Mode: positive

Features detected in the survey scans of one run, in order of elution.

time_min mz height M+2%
2.87 452.250 3.1e3 -
2.87 848.399 3.1e3 -
2.87 961.426 2.5e3 -
2.87 469.753 1.4e4 -
2.87 469.501 1.4e4 -
2.87 625.663 7.9e3 -
2.87 416.228 4.0e3 -
2.87 500.188 3.1e3 -
2.88 520.803 1.5e4 -
2.88 393.955 5.6e3 -
2.88 785.391 5.5e3 -
2.88 536.583 5.2e3 -
2.88 623.063 4.6e3 -
2.88 402.688 4.5e3 -
2.88 402.938 3.9e3 -
2.88 474.908 3.7e3 -
2.89 622.812 3.6e3 -
2.89 195.961 2.3e3 -
2.89 145.007 2.8e3 -
2.89 577.552 2.4e3 -
2.90 503.895 2.2e3 -
2.91 520.332 1.3e4 -
2.91 257.979 8.2e3 -
2.91 525.285 6.9e3 -
2.91 525.291 5.8e3 -
2.92 494.274 2.3e3 -
2.92 241.995 2.6e3 -
2.92 592.640 2.3e3 -
2.93 639.073 3.9e3 -
2.93 471.260 3.8e3 -
2.93 638.825 3.3e3 -
2.93 220.023 2.9e3 -
2.93 304.211 9.9e3 -
2.93 471.009 3.7e3 -
2.93 541.283 3.0e3 -
2.94 532.620 1.1e4 -
2.94 118.122 6.3e3 -
2.94 634.071 4.3e3 -
2.94 604.315 4.0e3 -
2.94 419.720 3.8e3 -
2.94 236.073 2.6e3 -
2.94 507.457 2.3e3 -
2.94 620.793 3.1e3 -
2.94 633.821 2.9e3 -
2.94 515.954 2.7e3 -
2.94 528.788 2.6e3 -
2.94 507.261 2.3e3 -
2.94 546.646 2.3e3 -
2.95 400.241 5.8e3 -
2.95 599.853 4.0e3 -
2.95 610.845 3.1e3 -
2.95 514.807 2.3e3 -
2.95 563.280 8.0e3 -
2.95 448.213 5.7e3 -
2.96 503.763 1.1e4 -
2.96 439.247 4.5e3 -
2.96 245.917 2.5e3 -
2.96 147.035 2.3e3 -
2.96 438.994 4.3e3 -
2.96 584.990 4.1e3 -
2.96 274.965 3.5e3 -
2.96 218.974 2.6e3 -
2.97 282.907 4.1e3 -
2.97 569.317 3.9e3 -
2.97 271.920 3.2e3 -
2.97 236.070 2.5e3 -
2.97 564.358 8.4e3 -
2.98 574.807 4.5e3 -
2.98 186.036 2.9e3 -
2.98 652.687 2.5e3 -
2.99 611.970 1.1e4 -
2.99 468.966 3.5e3 -
2.99 624.615 2.4e3 -
2.99 258.130 2.4e3 -
3.00 459.982 4.9e3 -
3.00 436.752 1.0e4 -
3.00 169.046 6.5e3 -
3.00 154.005 2.7e3 -
3.01 272.936 9.3e3 -
3.01 553.298 3.4e3 -
3.01 249.918 2.3e3 -
3.02 100.113 7.0e3 -
3.02 151.035 7.0e3 -
3.02 88.022 6.3e3 -
3.02 468.713 6.3e3 -
3.02 216.950 3.1e3 -
3.02 275.984 2.5e3 -
3.02 165.980 2.5e3 -
3.02 266.214 3.3e3 -
3.02 237.210 2.5e3 -
3.02 539.961 2.3e3 -
3.03 239.966 9.6e3 -
3.03 783.852 8.9e3 -
3.03 535.553 3.3e3 -
3.03 608.383 5.4e3 -
3.03 652.026 2.3e3 -
3.03 613.337 2.3e3 -
3.04 218.974 3.0e3 -
3.04 236.073 2.7e3 -
3.04 236.999 2.8e3 -
